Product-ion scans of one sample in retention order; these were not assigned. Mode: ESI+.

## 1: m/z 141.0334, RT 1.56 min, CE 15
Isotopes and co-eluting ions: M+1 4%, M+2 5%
Peak m/z,RA
60.1918,100
110.9728,12
117.9324,8
76.3691,8

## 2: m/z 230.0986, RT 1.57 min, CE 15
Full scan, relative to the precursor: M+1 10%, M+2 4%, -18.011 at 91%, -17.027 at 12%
Peak m/z,RA
156.1502,100
127.1422,84
106.1115,72
58.0109,69
159.0460,59
195.0956,57
150.1189,56
119.8628,54
191.8219,52
174.9467,51
104.9996,49
151.9967,47
72.9806,41
164.0372,40
75.8914,39
112.9974,39
106.0373,38
192.9456,37
181.0559,36
74.0931,35
94.9617,35
124.1280,35

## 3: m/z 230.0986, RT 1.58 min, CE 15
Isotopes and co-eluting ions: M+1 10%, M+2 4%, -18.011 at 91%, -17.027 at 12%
Peak m/z,RA
193.8826,100
159.0407,83
188.8269,62
135.0082,58
168.9938,57
80.9811,55
116.9955,49
152.9627,49
137.0169,46
159.0477,43
133.0312,32
138.9862,32
122.9543,29
124.9708,29
131.0145,28
125.0683,25
185.9559,25
168.9884,24
111.0932,22
113.0041,22
166.8109,22
185.1168,20

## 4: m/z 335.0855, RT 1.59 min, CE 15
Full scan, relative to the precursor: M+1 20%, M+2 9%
Peak m/z,RA
138.9483,100
261.0524,53
219.0069,45
122.9541,39
156.9582,32
162.9841,25
190.9774,24
164.9624,21
159.0427,21
202.9770,21
140.9623,14
140.9463,12
200.9962,11
81.0702,11
220.0071,10
194.9697,10
104.9455,8
174.9838,8
262.0529,8
139.9469,8
78.9850,8
262.0586,8

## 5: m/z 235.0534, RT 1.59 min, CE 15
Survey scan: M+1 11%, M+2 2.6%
Peak m/z,RA
194.0901,100
138.9479,29
235.0523,17
152.0580,17
156.9602,16
178.0620,13
78.9847,9
139.9457,9
194.9728,9
174.9783,8
181.9561,7
122.9572,7
195.0982,7
195.0918,6
151.0495,6
206.0008,6
104.9436,6
140.0511,5
164.9611,5
176.9986,5
202.0829,5
159.0457,5

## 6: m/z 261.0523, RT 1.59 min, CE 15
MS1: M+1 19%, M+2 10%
Peak m/z,RA
163.9854,100
138.9488,93
162.9832,84
140.9466,57
191.1241,52
148.9697,47
152.1289,43
178.1320,43
175.0937,38
191.9753,38
122.9547,29
102.9831,24
156.9570,23
140.9625,21
162.9685,21
190.9773,21
107.9465,20
174.9837,19
135.0047,17
254.8779,17
158.0180,16
156.9617,15

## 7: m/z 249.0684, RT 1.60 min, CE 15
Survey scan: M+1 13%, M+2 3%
Peak m/z,RA
126.0776,100
138.9489,94
104.9441,73
194.9699,69
122.9546,67
156.9528,64
96.0681,48
207.0499,45
191.0047,42
176.0408,39
106.9417,38
231.0553,38
125.1042,33
208.0298,31
220.1347,31
159.0444,31
234.1740,27
78.9848,24
79.9847,23
180.9556,23

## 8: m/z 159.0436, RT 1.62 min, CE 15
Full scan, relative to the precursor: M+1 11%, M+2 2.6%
Peak m/z,RA
116.9988,100
113.0039,90
87.0248,84
159.0449,77
103.0199,73
136.1126,70
61.0100,40
114.1213,37
112.0297,36
117.0158,33
124.0844,29
96.9938,26
97.9679,26
102.0053,22
134.0642,20
85.0077,19
89.0039,19
129.0359,19
78.9841,17
95.0161,16
113.1174,15
86.9888,15

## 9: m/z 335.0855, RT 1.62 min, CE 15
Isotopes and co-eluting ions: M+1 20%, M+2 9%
Peak m/z,RA
138.9487,100
261.0529,60
219.0078,59
164.9629,32
156.9592,30
122.9543,26
190.9780,25
162.9843,21
202.9790,19
220.0071,15
159.0438,15
200.9966,13
194.9722,9
146.9533,9
262.0504,9
166.9624,8
140.9652,8
201.0028,7
178.9802,7
104.9436,7
321.1383,7
139.9503,6

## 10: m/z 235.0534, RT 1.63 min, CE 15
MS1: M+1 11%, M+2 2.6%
Peak m/z,RA
194.0909,100
235.0525,35
152.0590,28
165.0674,26
140.9632,17
122.9538,12
179.1001,10
120.9388,10
169.0110,9
174.9813,8
167.0596,7
177.0486,7
104.9451,7
128.1187,7
142.9594,6
154.9785,6
182.9746,6
186.9817,6
172.9673,5
202.1037,5

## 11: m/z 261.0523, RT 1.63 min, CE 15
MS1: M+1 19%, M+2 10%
Peak m/z,RA
138.9492,100
107.0616,86
190.9776,63
134.9514,48
122.9553,41
146.9904,40
140.9642,37
208.9918,31
245.0891,31
100.0391,31
166.9574,26
118.9568,26
156.9587,25
162.9848,25
195.0095,21
193.8621,20
237.1043,20
136.9697,20
174.9657,20
148.9672,19
172.1079,19
158.0181,19

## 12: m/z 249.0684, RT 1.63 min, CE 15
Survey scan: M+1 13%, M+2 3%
Peak m/z,RA
158.0576,100
78.9848,98
187.1398,69
80.0509,60
206.1253,58
176.9646,50
205.0359,50
124.9502,48
178.9792,46
249.0681,46
157.0717,44
179.0171,42
94.0622,40
134.0285,40
138.9485,40
135.0074,39
212.0689,35
122.9513,33
132.9941,33
215.0175,31
165.1114,29
190.9820,29

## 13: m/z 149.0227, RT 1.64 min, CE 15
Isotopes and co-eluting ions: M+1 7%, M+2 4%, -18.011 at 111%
Peak m/z,RA
81.9684,100
132.0985,77
104.9978,50
62.9903,45
77.0074,40

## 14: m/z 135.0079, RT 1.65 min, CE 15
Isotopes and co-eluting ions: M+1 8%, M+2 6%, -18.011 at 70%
Peak m/z,RA
113.9952,100
135.0073,57
93.0570,47
104.9980,45
62.9904,39
119.9883,39
78.9841,31

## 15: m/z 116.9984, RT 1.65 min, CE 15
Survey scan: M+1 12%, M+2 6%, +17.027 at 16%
Peak m/z,RA
117.0025,100

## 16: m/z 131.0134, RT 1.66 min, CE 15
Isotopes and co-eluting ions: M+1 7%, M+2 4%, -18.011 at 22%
Peak m/z,RA
78.9848,100
107.1732,34
113.0703,18
93.1822,17

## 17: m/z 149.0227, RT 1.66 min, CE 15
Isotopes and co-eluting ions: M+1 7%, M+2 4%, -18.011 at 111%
Peak m/z,RA
120.0184,100
93.0008,71
77.0060,60
86.0306,49
125.1561,44
132.0979,42

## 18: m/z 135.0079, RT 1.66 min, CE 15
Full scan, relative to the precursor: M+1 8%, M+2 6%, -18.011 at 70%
Peak m/z,RA
104.9980,100
93.0009,96

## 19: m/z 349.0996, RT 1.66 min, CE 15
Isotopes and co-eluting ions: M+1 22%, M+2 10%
Peak m/z,RA
138.9483,100
219.0082,91
162.9852,82
261.0544,75
164.9657,68
140.9639,45
156.9577,38
190.9800,33
146.9537,25
176.9982,25
122.9545,23
200.9942,22
182.9889,19
188.9942,18
124.9502,15
78.9869,15
191.9804,14
220.0020,14
146.9892,14
81.0685,14
263.0539,14
262.0538,14

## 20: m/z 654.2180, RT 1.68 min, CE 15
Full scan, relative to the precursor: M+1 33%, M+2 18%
Peak m/z,RA
159.0431,100
107.1430,32
177.0536,32
133.0833,30
226.1925,30
236.9024,30
136.1365,28
238.0049,27
345.7206,27
621.9026,25
324.2216,23
118.8437,23
480.9034,21
450.5157,21
569.4214,21
397.2936,21
451.0022,21
646.4597,21
82.8731,21
85.1168,21
211.8832,20
202.2358,20

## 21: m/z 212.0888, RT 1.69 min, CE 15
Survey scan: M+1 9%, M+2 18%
Peak m/z,RA
175.1612,100
72.9619,96
134.0289,88
123.9531,71
194.1224,59
119.0172,57
83.0607,55
129.1005,53
146.0346,53
138.9502,51
157.9551,47
159.0336,47
109.0747,41
135.0065,41
176.9587,41
105.0159,37
178.1161,35
135.0424,33
117.1518,31
79.9824,29
122.9540,29
78.9869,28

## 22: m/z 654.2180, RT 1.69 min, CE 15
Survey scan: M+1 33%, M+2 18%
Peak m/z,RA
159.0415,100
554.3990,22
355.2701,20
311.7987,18
430.6768,18
135.0054,17
419.4530,17
342.3420,16
314.1467,15
213.0778,15
435.2154,13
548.0092,12
521.7878,12
101.1370,12
209.9629,12
160.0467,11
417.8300,11
564.4309,11
436.5142,10
590.3834,10
100.0196,10
505.2021,9

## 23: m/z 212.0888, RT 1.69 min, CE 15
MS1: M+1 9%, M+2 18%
Peak m/z,RA
140.9654,100
111.0880,71
156.9642,66
155.1388,64
131.0146,60
140.9609,58
140.9469,47
80.9820,41
78.9829,32
98.0862,32
113.0069,30
168.1300,30
194.1208,30

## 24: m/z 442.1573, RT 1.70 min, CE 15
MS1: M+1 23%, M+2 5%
Peak m/z,RA
159.0440,100
308.6788,72
393.7878,33
278.8076,30
69.0468,26
176.8808,26
263.1295,26
62.9381,26
275.1837,26
317.8248,25
71.8792,23
121.0824,23
391.0414,23
130.9114,23
83.0089,22
434.8558,22
89.9024,21
85.0736,21
222.0340,21
334.3791,21
404.4645,21
108.8530,20

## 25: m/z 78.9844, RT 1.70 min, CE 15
Peak m/z,RA
67.3533,100

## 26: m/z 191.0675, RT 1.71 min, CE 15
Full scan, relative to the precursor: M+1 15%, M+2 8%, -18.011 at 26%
Peak m/z,RA
78.9832,100
159.0434,93
93.0011,54
116.9978,50
119.0150,46
111.0096,35
74.0982,32
142.0305,32
150.0952,32
62.9904,29
129.0336,29
77.0058,23
103.0186,23
163.1108,23
131.0173,23
107.0569,21
89.0026,18
86.9891,17
104.0227,17
177.0750,17
87.0247,17
92.9982,17

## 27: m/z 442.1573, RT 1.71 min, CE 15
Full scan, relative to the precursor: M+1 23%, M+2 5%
Peak m/z,RA
159.0452,100
129.0361,33
142.0305,23
428.3760,20
207.0752,18
338.2934,17
135.0079,16
177.0498,15
218.9399,15
312.7700,12
135.0118,11
78.9858,11
142.9415,11
215.0797,11
307.9438,11
132.0199,11
100.9222,11
138.9490,11
185.9812,10
321.1888,10
141.0618,8
330.1448,8

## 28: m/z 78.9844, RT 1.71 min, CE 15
Peak m/z,RA
72.2083,100
67.5395,97

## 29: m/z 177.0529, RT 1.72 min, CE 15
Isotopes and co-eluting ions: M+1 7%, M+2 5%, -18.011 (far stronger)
Peak m/z,RA
78.9848,100
159.0437,99
104.9985,62
62.9905,59
131.0128,31
115.0209,26
149.0274,25
135.0077,24
86.9904,24
103.0198,23
88.0287,21
116.9970,21
87.0249,20
162.1020,18
129.0683,18
94.8894,17
122.0671,15
133.0313,14
137.0031,13
79.9844,13
131.0073,12
123.0931,12

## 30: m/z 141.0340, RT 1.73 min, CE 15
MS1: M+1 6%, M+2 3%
Peak m/z,RA
56.9237,100
71.0672,72
62.8898,68
60.9033,59
72.9471,56
111.0252,38
139.1581,37
138.8689,34
80.0294,30
116.8473,30
62.0279,30
91.8840,27
62.9227,26
85.9063,25
88.0040,25
118.9965,25
137.8941,25
76.8869,24
52.8952,24
72.0944,22
81.0079,22
85.9556,22

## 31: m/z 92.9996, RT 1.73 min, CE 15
Peak m/z,RA
53.7282,100
52.9893,84
77.3578,39
68.1453,32

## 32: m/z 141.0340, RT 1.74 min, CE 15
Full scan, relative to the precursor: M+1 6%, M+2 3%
Peak m/z,RA
114.0482,100
135.9816,79
97.0753,53
99.0910,53
81.0446,35

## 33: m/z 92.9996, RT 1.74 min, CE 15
Peak m/z,RA
64.7351,100

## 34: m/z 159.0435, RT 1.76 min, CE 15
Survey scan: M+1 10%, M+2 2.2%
Peak m/z,RA
116.9984,100
127.1093,67
113.0034,66
62.9903,64
78.9856,58
141.0355,57
99.0058,55
148.8391,53
129.0355,49
159.0435,44
53.9549,41
131.0516,37
86.9892,33
94.9855,33
142.0353,31
133.0270,31
115.0185,28
140.1650,28
75.8929,26
87.0274,23
122.1027,23
114.9986,22

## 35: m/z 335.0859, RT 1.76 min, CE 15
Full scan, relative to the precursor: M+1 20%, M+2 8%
Peak m/z,RA
138.9488,100
261.0524,55
219.0074,46
122.9537,36
162.9840,31
156.9579,31
190.9771,28
164.9637,24
159.0447,19
140.9648,17
200.9985,17
139.9485,13
262.0560,12
202.9773,12
174.9843,12
81.0700,11
140.9450,11
172.9713,10
321.1366,9
220.0084,9
192.9750,8
263.0465,8

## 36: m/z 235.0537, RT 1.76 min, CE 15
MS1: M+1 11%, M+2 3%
Peak m/z,RA
138.9475,100
235.0523,54
141.9630,23
192.1320,20
104.9440,18
194.0898,17
120.9368,17
190.9774,17
122.9525,15
123.9750,15
205.0297,14
166.9386,13
121.0745,12
218.1326,12
202.0830,11
139.9458,11
197.9874,10
136.9674,9
146.9525,9
117.0135,9
220.0104,9
78.9817,8

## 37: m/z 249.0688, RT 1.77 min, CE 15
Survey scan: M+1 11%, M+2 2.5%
Peak m/z,RA
138.9477,100
219.0018,75
79.0159,63
88.0779,60
101.0688,52
119.0101,52
92.0224,43
119.0483,42
164.9921,42
206.9789,37
140.1146,35
195.9548,35
147.0067,33
152.9612,33
134.9498,29
249.0679,29
110.9497,27
139.9477,27
156.9540,27

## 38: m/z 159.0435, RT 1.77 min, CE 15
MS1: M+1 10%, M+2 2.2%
Peak m/z,RA
116.9982,100
131.0126,81
97.0089,70
89.0038,57
87.0268,53
85.0093,51
131.0526,51
113.0046,41
126.0221,32
135.0099,28
141.0358,25
109.0305,25
101.0033,21
123.0077,21
117.0343,20
86.9411,18
136.0143,16
147.0432,16
159.0468,16
63.9883,16
89.0242,16
142.0368,16

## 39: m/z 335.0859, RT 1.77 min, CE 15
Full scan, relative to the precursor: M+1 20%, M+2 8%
Peak m/z,RA
138.9485,100
261.0517,62
122.9546,53
219.0081,41
164.9634,35
190.9776,27
156.9586,25
162.9846,20
159.0433,18
200.9998,18
140.9648,16
202.9758,13
189.0010,13
78.9853,11
194.9724,11
139.9482,10
262.0587,9
163.9827,8
263.0509,8
165.9637,8
178.9780,8
220.0036,7

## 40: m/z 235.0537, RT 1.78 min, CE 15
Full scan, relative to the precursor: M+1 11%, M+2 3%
Peak m/z,RA
138.9494,100
235.0513,64
156.9590,20
138.9537,20
146.0923,19
110.0949,18
135.0861,18
166.1309,18
194.9722,17
135.0096,16
206.0892,16
139.9478,14
158.9566,13
219.1263,12
73.9224,11
149.9705,11
219.0127,11
85.0335,10
152.9646,10
156.9544,8

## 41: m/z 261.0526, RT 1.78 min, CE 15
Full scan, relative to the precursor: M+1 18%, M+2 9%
Peak m/z,RA
122.9542,100
105.9443,65
138.9499,61
156.9579,59
162.9830,59
135.9534,51
182.9890,45
144.9739,43
186.9816,41
155.9952,38
219.0093,35
146.9538,31
128.0128,30
137.1064,30
245.0849,27
78.9850,26
120.0804,26
136.9653,26
140.0015,26
148.9659,24
120.9406,23
104.9420,23

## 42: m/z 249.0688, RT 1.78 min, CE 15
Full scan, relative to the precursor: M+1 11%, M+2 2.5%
Peak m/z,RA
178.0595,100
138.9464,94
156.9620,67
166.1338,46
140.0781,35
78.9848,35
122.9516,31

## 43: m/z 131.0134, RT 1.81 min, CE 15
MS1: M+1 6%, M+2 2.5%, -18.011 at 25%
Peak m/z,RA
51.0727,100
125.1638,52
62.0301,38
115.8932,38
52.9000,30
75.9470,30
99.9854,30
128.0129,29
65.0030,27
95.0484,25
113.0441,21
96.8581,20
115.0824,19
86.0246,16
83.0633,16
74.9298,15
55.8993,14
55.9984,14
75.0096,14
109.1500,12
60.9126,12
109.9202,12

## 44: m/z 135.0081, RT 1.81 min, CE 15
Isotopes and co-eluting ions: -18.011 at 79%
Peak m/z,RA
85.9567,100
99.9288,55
101.0616,48
73.0131,36

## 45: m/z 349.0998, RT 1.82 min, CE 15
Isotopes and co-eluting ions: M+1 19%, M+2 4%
Peak m/z,RA
138.9494,100
261.0515,59
122.9541,44
162.9845,40
200.9972,36
219.0079,32
156.9570,30
190.9782,30
164.9640,28
140.9634,24
177.0004,21
262.0513,20
188.9984,17
159.0440,16
125.0943,14
146.9895,13
220.0106,13
154.9754,12
180.9923,12
141.1548,12
136.9685,11
80.0567,10

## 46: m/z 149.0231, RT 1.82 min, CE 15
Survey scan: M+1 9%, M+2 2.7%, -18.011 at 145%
Peak m/z,RA
77.0036,100
114.0891,97
136.0760,92
132.0952,82
149.0248,68
92.9991,45
78.9848,42
114.0931,19

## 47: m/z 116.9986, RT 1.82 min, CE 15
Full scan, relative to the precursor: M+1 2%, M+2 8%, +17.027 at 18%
Peak m/z,RA
78.9856,100
73.0279,93
116.9970,87

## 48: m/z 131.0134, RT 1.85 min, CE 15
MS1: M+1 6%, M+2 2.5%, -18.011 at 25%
Peak m/z,RA
91.7652,100
113.0068,50

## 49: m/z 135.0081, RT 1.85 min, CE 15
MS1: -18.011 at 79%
Peak m/z,RA
78.9836,100

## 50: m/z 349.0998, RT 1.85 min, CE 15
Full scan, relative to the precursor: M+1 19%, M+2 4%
Peak m/z,RA
219.0083,100
122.9541,66
138.9483,54
261.0525,52
162.9838,48
190.9768,38
156.9598,23
192.9738,23
262.0516,22
200.9990,19
180.9949,15
124.9550,13
202.9947,12
177.0022,11
182.9718,11
79.0542,10
231.7521,9
123.0907,9
140.9650,9
191.9729,9
199.9123,9
95.0496,9

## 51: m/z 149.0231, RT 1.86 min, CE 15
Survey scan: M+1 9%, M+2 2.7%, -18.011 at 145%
Peak m/z,RA
149.0259,100
93.0002,56
132.9901,32
131.0123,26
77.0034,23
107.0119,23
121.0763,23
134.0024,21

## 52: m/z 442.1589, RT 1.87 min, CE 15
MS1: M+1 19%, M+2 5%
Peak m/z,RA
159.0418,100
367.2364,96
266.0411,69
221.8996,52
169.8588,50
364.4520,48
198.1460,43
53.9425,40
258.1747,39
157.1706,38
213.1560,37
170.1494,35
383.1541,34
294.6809,34
277.9847,33
328.7487,33
176.1517,32
425.9743,32
117.0813,31
331.3303,31
434.7530,30
83.1018,30

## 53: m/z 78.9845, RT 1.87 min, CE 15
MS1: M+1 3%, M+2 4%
Peak m/z,RA
75.8933,100
63.0198,4
75.3283,3
75.9286,3

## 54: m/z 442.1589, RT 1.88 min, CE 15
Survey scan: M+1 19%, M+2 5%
Peak m/z,RA
159.0428,100
135.0099,59
377.6992,29
128.1068,23
333.9358,23
386.7045,21
81.8975,19
264.1726,18
300.1404,17
313.9978,17
298.9984,17
177.0517,14
355.8678,12
402.1950,12
403.1278,10
141.0332,10
131.1434,10
262.0547,9
406.0089,9
254.9463,8
425.1160,8
347.1504,7

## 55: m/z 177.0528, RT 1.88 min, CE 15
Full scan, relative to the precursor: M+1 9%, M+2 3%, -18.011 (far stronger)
Peak m/z,RA
159.0454,100
78.9844,92
103.0188,61
131.0124,43
105.0006,36
121.0720,32
129.0311,30
101.0053,29
102.0055,20
117.0003,20
131.0273,20
141.0341,20
92.9998,18
119.0553,18
118.0182,17
137.0234,17
80.0560,14
91.0023,14
119.0041,14
153.0082,14
87.0248,13
79.9859,12

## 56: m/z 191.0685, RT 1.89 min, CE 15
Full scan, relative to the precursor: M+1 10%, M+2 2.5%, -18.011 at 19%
Peak m/z,RA
84.0815,100
116.9985,55
159.0397,46
89.0037,40
133.0843,40
159.0452,36
187.0832,35
101.0056,32
129.0355,31
129.0317,31
78.9845,28
99.0249,27
120.0139,26
131.0124,23
150.1078,22
72.0532,20
125.0017,20
115.0195,18
103.0180,17
113.0043,15
77.0036,14
110.1048,14

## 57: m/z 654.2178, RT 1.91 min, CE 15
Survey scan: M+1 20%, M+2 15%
Peak m/z,RA
269.2065,100
56.9205,73
90.1036,69
635.2734,65
426.0839,63
518.0700,63
393.1432,59
449.8768,58
454.3844,58
646.2795,57
599.4346,56
624.1525,54
81.0059,53
121.0228,53
233.8637,53
456.6804,53
415.0987,52
380.6583,51
441.4567,50
79.1135,49
87.8648,49
248.8875,49

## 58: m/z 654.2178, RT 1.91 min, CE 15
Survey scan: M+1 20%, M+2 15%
Peak m/z,RA
159.0467,100
159.0410,93
363.1961,60
534.9192,57
177.0484,57
587.0943,54
406.9217,52
213.0676,50
339.3020,48
444.9354,48
425.0910,47
395.4063,43
561.5891,42
623.0073,40
177.0569,39
78.9858,38
135.0078,38
115.0219,36
370.1572,35
406.6888,35
377.8789,34
483.7477,33

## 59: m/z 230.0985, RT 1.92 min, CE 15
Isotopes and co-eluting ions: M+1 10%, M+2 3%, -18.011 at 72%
Peak m/z,RA
66.0000,100
120.8893,100
162.7951,96
215.1090,83
71.0251,82
163.8722,78
175.0494,77
149.0280,72
84.0800,69
116.9930,69
123.0911,69
54.0539,68
70.9492,68
153.8019,68
218.1968,68
141.0527,62
212.0938,62
141.9587,60
152.1180,60
190.8551,60
208.9736,60
185.8482,56

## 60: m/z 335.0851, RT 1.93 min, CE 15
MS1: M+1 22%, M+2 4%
Peak m/z,RA
138.9489,100
261.0518,59
219.0079,52
156.9590,42
122.9543,32
162.9841,30
164.9633,30
200.9997,26
190.9776,24
159.0436,22
202.9783,17
194.9728,15
140.9632,13
116.9977,11
200.9952,11
180.9925,10
81.0699,10
78.9844,10
140.9457,9
220.0078,9
139.9473,8
221.0034,8

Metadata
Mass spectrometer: Waters SYNAPT G2-S
